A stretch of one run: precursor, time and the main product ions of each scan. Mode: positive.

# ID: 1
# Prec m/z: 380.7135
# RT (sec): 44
[252.0727, 100];[162.0779, 23];[136.0597, 19]
[192.0513, 18];[188.0561, 18];[206.0676, 15]
[234.0641, 15];[145.0968, 8];[166.0475, 7]
[148.0625, 5]

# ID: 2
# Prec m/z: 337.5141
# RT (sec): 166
[110.0711, 100];[129.1015, 57];[229.1538, 56]
[235.0813, 49];[252.1087, 34];[190.0611, 30]
[165.0782, 26];[207.0875, 22];[84.0819, 21]
[70.0663, 20];[218.0562, 19];[253.0937, 19]
[193.0726, 13];[181.1038, 12]

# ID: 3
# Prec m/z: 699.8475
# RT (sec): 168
[229.1549, 100];[699.8450, 38];[129.1021, 20]
[230.1570, 13];[300.1197, 8];[357.2521, 5]
[612.2762, 5];[640.2673, 4];[161.0915, 4]
[171.0759, 4];[367.1371, 4];[691.3390, 4]
[318.1293, 4];[189.0863, 3]

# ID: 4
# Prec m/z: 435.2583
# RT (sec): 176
[227.1016, 100];[185.1646, 95];[86.0973, 83]
[204.1337, 75];[199.1083, 67];[129.1018, 48]
[318.1776, 45];[329.1809, 44];[301.1502, 41]
[431.2594, 36];[215.1392, 34];[70.0678, 26]
[147.1125, 25];[72.0818, 24]

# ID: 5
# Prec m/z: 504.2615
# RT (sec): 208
[195.0873, 100];[167.0926, 41];[132.1014, 30]
[178.0605, 29];[155.0807, 24];[308.1711, 23]
[110.0711, 21];[423.1988, 17];[86.0966, 16]
[226.1191, 13];[229.1541, 11];[196.0886, 10]
[357.2133, 10];[203.1381, 10]

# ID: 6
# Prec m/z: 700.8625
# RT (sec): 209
[229.1546, 100];[249.1596, 19];[230.1573, 18]
[136.0753, 14];[183.1492, 14];[316.1850, 12]
[277.1543, 11];[282.1811, 9];[211.1430, 8]
[70.0667, 5];[396.2232, 5];[374.2067, 5]
[341.1656, 4];[185.0904, 4]

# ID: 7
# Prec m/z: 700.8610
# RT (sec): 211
[229.1541, 100];[136.0754, 25];[249.1598, 21]
[183.1486, 19];[230.1575, 17];[277.1553, 13]
[316.1880, 12];[282.1833, 10];[211.1430, 8]
[185.0909, 8];[396.2255, 6];[374.2090, 6]
[70.0659, 5];[250.1628, 5]

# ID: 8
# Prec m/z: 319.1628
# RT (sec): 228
[148.0742, 100];[194.0799, 61];[166.0848, 56]
[134.0583, 22];[176.0688, 17];[149.0788, 12]
[135.0655, 9];[195.0832, 6];[106.0645, 6]
[124.0744, 6];[136.0734, 5];[259.1411, 4]
[132.0799, 4];[167.0883, 4]

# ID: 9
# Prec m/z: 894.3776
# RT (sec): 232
[462.2654, 100];[480.2753, 37];[498.2856, 25]
[463.2701, 25];[337.2513, 17];[481.2799, 11]
[499.2906, 8];[464.2683, 6];[516.2978, 4]
[338.2536, 4];[319.2425, 3];[482.2777, 2]
[227.1416, 2]

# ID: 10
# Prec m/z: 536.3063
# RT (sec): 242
[148.0034, 100];[502.2589, 31];[126.0205, 21]
[484.2511, 19];[520.2692, 18];[337.2521, 15]
[503.2598, 14];[463.2704, 13];[481.2828, 11]
[355.2594, 8];[462.2695, 8];[413.2645, 8]
[338.2592, 8];[120.0825, 7]

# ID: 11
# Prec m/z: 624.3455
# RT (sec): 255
[622.0288, 100];[540.0052, 11];[477.9890, 4]
[558.0167, 4];[475.9945, 2];[455.9866, 2]
[393.9693, 2]

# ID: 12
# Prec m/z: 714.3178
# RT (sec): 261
[714.3180, 100];[466.1638, 23];[299.0695, 19]
[273.1593, 14];[590.2365, 13];[589.2288, 9]
[467.1680, 8];[696.3026, 5];[481.2449, 5]
[274.1602, 4];[468.1689, 4];[424.1530, 4]
[360.1898, 4];[572.2289, 3]

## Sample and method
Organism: Mus musculus
Acquired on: impact
This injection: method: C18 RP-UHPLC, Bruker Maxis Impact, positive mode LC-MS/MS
